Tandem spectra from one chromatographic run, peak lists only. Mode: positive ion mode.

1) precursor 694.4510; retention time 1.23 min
184.0736	298
502.3355	30
520.3400	870
542.3204	13
566.3290	10
568.3401	124
579.5404	64
616.1946	16
634.1911	14
694.4517	1000

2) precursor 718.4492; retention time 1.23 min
184.0734	250
526.3326	36
544.3398	1000
616.1754	147
617.1803	26
718.4532	854

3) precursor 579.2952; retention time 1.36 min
104.1073	13
184.0729	149
185.0770	38
301.1403	269
452.1675	11
503.3350	46
520.3410	142
521.3438	1000
562.2786	12
579.2889	70

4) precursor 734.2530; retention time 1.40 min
557.1661	18
616.1775	1000
630.1959	10
638.1577	15
674.2306	224
734.2472	154

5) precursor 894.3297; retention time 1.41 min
557.1645	12
568.3389	20
592.3466	10
616.1772	1000
617.1816	17
894.3338	187

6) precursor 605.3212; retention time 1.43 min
59.0623	47
175.1195	29
184.0729	244
185.0758	55
520.3432	42
529.3504	31
545.3232	20
546.3553	133
547.3542	1000
603.3890	14
605.3203	972

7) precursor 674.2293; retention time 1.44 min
555.1616	18
557.1622	42
614.1820	644
616.1773	1000
638.1613	17
674.2260	302

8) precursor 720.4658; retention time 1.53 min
184.0736	178
459.2457	11
515.3170	12
518.3016	22
518.3287	39
521.1357	12
528.3454	51
546.3523	886
557.1705	9
616.1741	328
616.2948	37
617.1670	58
618.1791	64
660.1458	86
660.1948	14
660.2319	11
674.2280	80
720.4670	1000

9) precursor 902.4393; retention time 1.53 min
496.3273	12
518.3246	34
557.1650	16
602.5284	15
603.5337	124
605.5329	14
605.5545	11
616.1771	1000
617.1765	43
629.5628	12
674.2322	265
844.3668	16
885.7851	16
902.4458	172

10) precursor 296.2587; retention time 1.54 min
121.0279	31
149.0231	1000
205.0857	186
279.1592	201
296.2585	55

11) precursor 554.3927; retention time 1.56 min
104.1068	29
184.0725	132
478.3283	93
496.3386	1000
554.3925	142

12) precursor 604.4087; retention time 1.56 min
184.0720	223
441.3098	25
528.3459	43
546.3546	1000
587.4104	14
604.4164	191

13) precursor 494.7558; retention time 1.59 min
104.1053	290
184.0735	1000
216.1825	98
240.0998	103
431.1860	832
432.2013	451
464.2577	432
472.7697	218
473.2673	617
478.3183	584
478.3535	329

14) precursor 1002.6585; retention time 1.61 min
104.1068	10
184.0718	9
459.2498	15
478.3342	10
496.3387	120
497.3366	12
510.3508	11
518.3196	70
519.3271	12
522.3533	8
599.4313	7
616.1707	191
617.1711	14
674.2036	9
674.2338	39
755.0002	12
991.6768	334
992.6724	100
999.4564	11
999.6015	7
999.9453	11
1002.6559	1000

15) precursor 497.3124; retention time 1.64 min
60.0832	22
71.0740	11
86.0979	69
87.1008	24
104.1078	301
105.1112	127
125.0000	117
126.0034	14
163.0156	10
166.0627	44
167.0658	14
184.0730	959
185.0761	524
258.1105	50
259.1133	28
313.2746	45
314.2779	143
419.2568	11
420.2593	66
479.3328	1000
495.7633	87

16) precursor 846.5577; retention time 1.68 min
459.2469	107
518.3215	1000
846.5501	139

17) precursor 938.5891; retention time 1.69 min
104.1069	36
459.2467	60
460.2469	18
496.3320	14
496.3574	8
518.3218	335
519.3222	115
520.3312	9
522.3531	11
534.2939	42
535.3019	20
714.2911	8
773.9680	19
774.3669	9
774.4675	71
774.9700	23
805.5505	11
845.4039	18
846.4313	9
926.5076	44
927.5087	31
938.5892	1000

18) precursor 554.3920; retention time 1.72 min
104.1073	26
184.0733	121
478.3297	79
496.3398	1000
554.3932	139

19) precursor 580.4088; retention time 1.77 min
104.1076	20
184.0728	123
301.1416	15
302.1440	14
504.3434	65
522.3555	1000
580.4071	150

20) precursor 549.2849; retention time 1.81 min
59.0629	81
124.9996	14
184.0728	483
185.0764	111
297.1365	7
437.1924	26
489.2518	12
490.2462	51
531.3622	61
547.5741	15
549.2889	1000

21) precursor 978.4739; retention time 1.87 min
499.3434	17
522.3420	23
532.3292	12
544.3499	23
616.1771	1000
674.1259	13
674.2251	320
698.2037	20
698.4126	20
918.4146	15
918.6185	27
920.3799	13
920.4227	13
978.4754	220

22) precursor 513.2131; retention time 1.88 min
184.0719	51
185.0750	42
186.0793	34
187.0883	13
250.9840	25
393.1816	38
393.2056	13
453.2956	30
455.7008	26
457.1516	1000
495.3545	33
496.3957	29
513.2163	420

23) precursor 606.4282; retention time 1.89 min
104.1072	11
184.0732	310
325.2128	72
326.2164	60
530.3576	35
548.3702	1000

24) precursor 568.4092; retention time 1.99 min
104.1068	20
184.0733	130
492.3448	73
510.3564	1000
568.4082	159

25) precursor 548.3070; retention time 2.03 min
104.1074	33
119.0858	404
133.0647	96
135.0803	17
184.0731	76
235.1467	34
237.1644	12
243.1007	18
261.1115	10
263.1276	149
279.1221	12
307.1172	53
397.2007	156
411.1797	93
489.2370	76
530.3608	38
531.2731	1000
548.3075	488

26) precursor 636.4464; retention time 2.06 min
104.1065	13
148.1014	14
184.0704	181
329.2431	23
492.2278	17
492.3402	57
492.3632	22
495.3870	22
510.3538	1000
532.3337	10
554.2425	10
554.2750	18
574.1836	24
576.2557	16
619.4243	16
634.4309	11

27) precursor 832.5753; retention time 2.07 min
119.0837	8
254.2837	5
266.2835	6
282.2826	10
283.2798	11
284.2943	84
302.3051	340
397.1977	6
489.2154	10
531.2754	44
532.3332	12
548.3053	5
553.2507	63
554.2601	117
616.1702	9
772.3234	10
832.5697	1000

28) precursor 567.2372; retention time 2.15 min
59.0635	125
384.2653	7
413.7301	7
419.1751	37
447.2831	20
461.1962	7
506.8242	10
507.1643	12
507.1993	14
507.2555	22
509.3662	12
509.3997	12
549.3153	8
550.2973	8
565.5382	10
567.2407	1000

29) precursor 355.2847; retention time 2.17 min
59.0648	16
81.0704	6
84.0815	8
102.0889	11
109.1051	8
123.1166	6
149.0180	7
163.1443	16
165.1705	13
175.1488	15
212.1634	11
245.2233	31
254.1761	10
263.2350	60
295.1948	386
296.1053	8
296.1987	26
313.1981	18
320.3076	7
337.2741	62
338.2233	7
355.2804	1000

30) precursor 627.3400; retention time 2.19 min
59.0603	15
97.0761	309
139.1221	82
531.2872	7
554.2042	23
567.2418	23
567.2703	15
610.2391	91
627.3470	1000

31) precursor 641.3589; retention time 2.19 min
111.0914	357
153.1398	21
301.1386	21
301.2096	11
302.1485	11
302.2111	5
335.1138	23
335.2430	11
363.1739	23
521.2388	14
531.2700	21
581.3510	126
581.5262	22
606.4605	8
641.3555	1000

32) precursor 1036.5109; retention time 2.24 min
175.1188	41
397.1967	62
411.1825	104
504.3336	42
506.3491	125
531.2693	1000
531.3085	71
546.3488	72
547.2659	236
548.2669	72
548.3010	309
652.1774	174
780.3032	86
780.4006	52
780.5360	86
821.2037	71
916.5695	94
976.5886	77
976.6578	174
978.6875	97
1018.3996	59
1036.5000	776

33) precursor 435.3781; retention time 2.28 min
59.0635	127
80.9492	44
84.0831	33
218.1613	54
228.9975	67
279.2104	78
352.2241	45
353.1372	30
353.2427	23
353.2720	53
357.9128	23
375.2264	39
377.1372	59
377.1983	369
377.2604	78
399.2919	40
399.3348	73
417.3224	33
417.3455	33
418.2254	33
418.3264	33
435.3815	1000

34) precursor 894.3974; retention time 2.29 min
521.1434	54
594.1716	118
616.1801	16
638.1608	850
656.1725	62
894.4016	1000

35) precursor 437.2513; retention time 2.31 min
98.9732	10
217.0532	46
261.0435	59
295.1955	877
313.2046	13
336.2207	103
355.2141	166
355.2591	18
355.2776	13
377.1301	197
377.1988	1000
377.3175	23
378.2053	27
395.2167	30
396.2288	17
396.2467	28
396.2804	14
419.3382	10
420.2679	13

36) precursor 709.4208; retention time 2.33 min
104.1068	15
184.0713	24
319.1927	19
395.2199	23
431.3177	17
453.1845	63
453.2529	15
524.3687	26
525.3809	25
526.4014	19
546.3610	44
562.3251	26
581.3090	27
589.3949	37
649.1647	25
649.3166	31
649.4023	1000
649.4775	58
650.1481	24
650.4263	27
651.4442	130
709.4212	172

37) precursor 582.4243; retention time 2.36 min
104.1075	25
184.0732	114
506.3618	85
524.3712	1000
582.4252	132

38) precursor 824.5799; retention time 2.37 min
104.1062	13
465.2319	152
487.2798	119
524.3602	28
525.3637	20
525.3898	14
546.3497	721
547.3449	10
562.3356	10
568.3344	59
568.3743	9
650.4509	14
763.4510	10
824.5730	1000

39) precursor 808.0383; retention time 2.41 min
104.1069	13
184.0752	19
487.2771	226
488.2826	25
488.3023	10
543.3478	11
546.3536	1000
547.3593	157
808.0348	161

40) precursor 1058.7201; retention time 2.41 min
104.1081	7
184.0735	8
487.2833	11
506.3478	6
506.3701	6
524.3665	119
525.3774	24
538.3854	13
546.3539	57
547.3619	9
797.0325	12
797.5438	7
966.6053	8
980.6309	7
1047.7323	388
1048.7465	94
1055.3423	7
1055.8416	7
1058.7222	1000

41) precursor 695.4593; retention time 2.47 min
59.0635	64
104.1087	74
203.0087	29
262.0826	38
487.2788	36
526.3827	14
546.3470	27
554.3374	1000
554.8338	274
562.3265	19
580.5386	113
605.1949	87
617.3461	21
635.1667	24
635.2264	44
635.3001	16
636.1810	21
661.1938	15
664.2722	45
678.4374	26
693.2512	22
695.4658	480

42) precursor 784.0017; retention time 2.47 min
104.1085	20
184.0749	63
506.3638	51
524.3724	1000
525.3759	136
543.3445	48
543.8497	25
599.5032	10
784.0061	258

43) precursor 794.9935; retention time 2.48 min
104.1091	35
341.3036	16
487.2816	242
488.2801	34
524.3749	29
546.3530	1000
547.3596	150
562.3292	36
583.2188	10
735.2601	30
794.9962	660

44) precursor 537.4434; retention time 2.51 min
59.0634	71
185.0711	7
341.3055	30
537.4492	1000

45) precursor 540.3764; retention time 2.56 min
59.0618	68
89.0621	86
133.0847	142
177.1091	64
221.1341	28
239.1497	73
283.1808	38
285.2834	37
327.2035	535
329.3083	31
341.3051	116
400.9725	46
400.9885	58
480.2036	112
482.2966	44
482.3271	251
489.0454	28
489.0594	50
505.1136	38
523.4216	640
523.4554	62
540.3768	1000

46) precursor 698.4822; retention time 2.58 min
104.1080	14
184.0728	71
506.3638	62
521.1451	23
524.3726	1000
525.1821	14
526.1854	41
581.2421	56
582.2463	249
594.1705	35
637.3071	85
638.1569	180
638.3094	894
698.4836	688

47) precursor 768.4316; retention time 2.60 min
130.0980	23
132.1155	22
132.1381	455
341.3072	26
482.3078	27
482.3398	14
487.2836	8
546.3464	16
581.2659	12
627.5360	65
650.1474	16
650.4499	37
654.3477	10
708.2544	30
708.4251	15
708.4435	11
708.4676	15
724.4001	16
750.3065	8
751.4900	8
765.9697	11
768.4307	1000

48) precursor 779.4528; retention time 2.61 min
142.1342	11
143.0799	10
143.1159	42
143.1541	1000
524.3711	12
617.1766	35
617.1974	12
637.3088	26
659.2767	66
659.3081	45
675.2318	23
717.3384	12
719.2411	24
719.2731	15
719.2878	24
719.3002	13
719.3187	21
720.3840	27
762.3651	20
779.4457	604

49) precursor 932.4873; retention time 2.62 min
279.1601	15
525.1786	14
581.2444	121
637.3065	1000
654.3320	500
932.4863	150

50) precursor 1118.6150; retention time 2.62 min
341.3036	105
421.2785	18
464.3126	126
482.3220	1000
637.3322	12
659.3040	11
1100.5997	11
1118.6246	966

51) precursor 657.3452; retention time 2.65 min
395.0910	11
525.1753	12
526.1821	11
527.1854	34
528.1864	48
581.2451	45
582.2468	42
583.2487	97
584.2511	289
616.1740	45
637.3024	105
638.3071	111
639.3093	44
640.3132	1000
654.3329	10
655.3328	14
657.3355	288

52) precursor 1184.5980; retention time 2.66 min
119.0861	24
263.1278	13
307.1185	17
397.2010	52
411.1789	25
531.2742	1000
546.3516	17
547.3591	19
548.3036	107
581.2374	10
637.3080	92
654.3370	38
1184.6024	557

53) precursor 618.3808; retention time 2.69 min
88.0804	13
88.1128	241
119.0858	8
307.1107	11
397.1965	15
411.1751	13
441.3226	9
459.2376	11
469.3694	7
477.3526	19
499.1375	14
500.1562	17
531.2676	80
531.2965	30
545.1588	12
557.1946	11
558.1562	28
558.1890	19
559.1713	93
583.4236	8
616.2234	16
618.3818	1000

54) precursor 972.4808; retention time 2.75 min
335.1095	15
335.1265	53
335.1418	18
336.1315	35
546.3366	50
581.2468	35
616.1768	1000
617.1893	18
637.3088	445
638.3110	58
654.3182	43
654.3439	59
654.3714	18
655.3239	18
655.3737	25
659.2733	33
660.2959	92
910.4767	24
912.3344	22
936.3620	29
942.2601	22
972.4725	432

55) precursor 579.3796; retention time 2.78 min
89.0598	11
133.0846	18
177.1150	11
300.1981	11
301.0862	10
301.1412	1000
543.3354	14
570.9149	55
579.3732	57

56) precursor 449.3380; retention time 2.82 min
59.0633	326
265.1693	8
348.2225	17
348.2313	43
366.1788	18
389.2256	46
449.3439	1000

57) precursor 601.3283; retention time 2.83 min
59.0592	12
71.0618	386
89.0571	7
269.2854	38
323.1954	41
426.3347	47
436.9554	16
505.2735	34
519.2216	17
584.3800	37
592.9100	179
592.9375	74
601.3370	1000

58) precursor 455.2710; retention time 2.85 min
59.0647	24
85.0280	18
219.0847	11
301.1454	10
305.2236	13
321.2122	1000
335.2246	50
354.1974	11
395.2467	269
395.3207	17
397.2481	17
414.2683	129
455.2665	724

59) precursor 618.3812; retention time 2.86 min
88.1131	250
119.0835	11
184.0742	15
455.3319	16
500.1342	10
500.1610	23
501.2942	13
531.2691	42
545.1615	16
558.1703	29
559.1663	151
560.3506	13
560.3748	28
601.4597	13
616.2187	11
618.3778	1000

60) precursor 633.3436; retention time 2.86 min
59.0627	52
102.1279	16
103.0874	24
492.3850	17
498.1512	184
531.2844	25
542.1372	18
543.1432	11
555.1311	21
555.1483	41
555.1735	15
556.1587	46
557.1660	66
560.1296	19
560.1517	27
571.1728	222
573.1508	49
615.1696	82
615.1958	20
616.1771	815
618.1464	11
633.3447	1000

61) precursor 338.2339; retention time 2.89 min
55.0560	18
59.0625	1000
60.0661	195
60.0829	216
149.0259	39
152.0454	29
171.1405	21
177.1526	21
194.0942	33
205.0823	45
237.1192	24
280.0860	27
280.1203	13
296.1964	109
321.1989	14

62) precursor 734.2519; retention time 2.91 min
557.1670	11
594.1722	11
616.1763	1000
638.1506	42
638.1829	10
674.2303	199
734.2500	114

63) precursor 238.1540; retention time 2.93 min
76.9256	30
84.0822	63
91.0556	49
101.0586	52
109.0664	54
112.0497	55
136.9368	182
153.0846	64
165.0954	22
193.1585	48
196.1042	48
196.1452	145
196.9233	194
196.9877	73
221.1535	501
238.1568	1000

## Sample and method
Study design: Untargeted lipidomics compares hepatic lipid profiles of wild type and knockout mice fed a high fat diet for 10 weeks. Each sample pooled liver tissue from three mice of the same group.
Run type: pooled QC
Method: QTOF positive mode
Dataset: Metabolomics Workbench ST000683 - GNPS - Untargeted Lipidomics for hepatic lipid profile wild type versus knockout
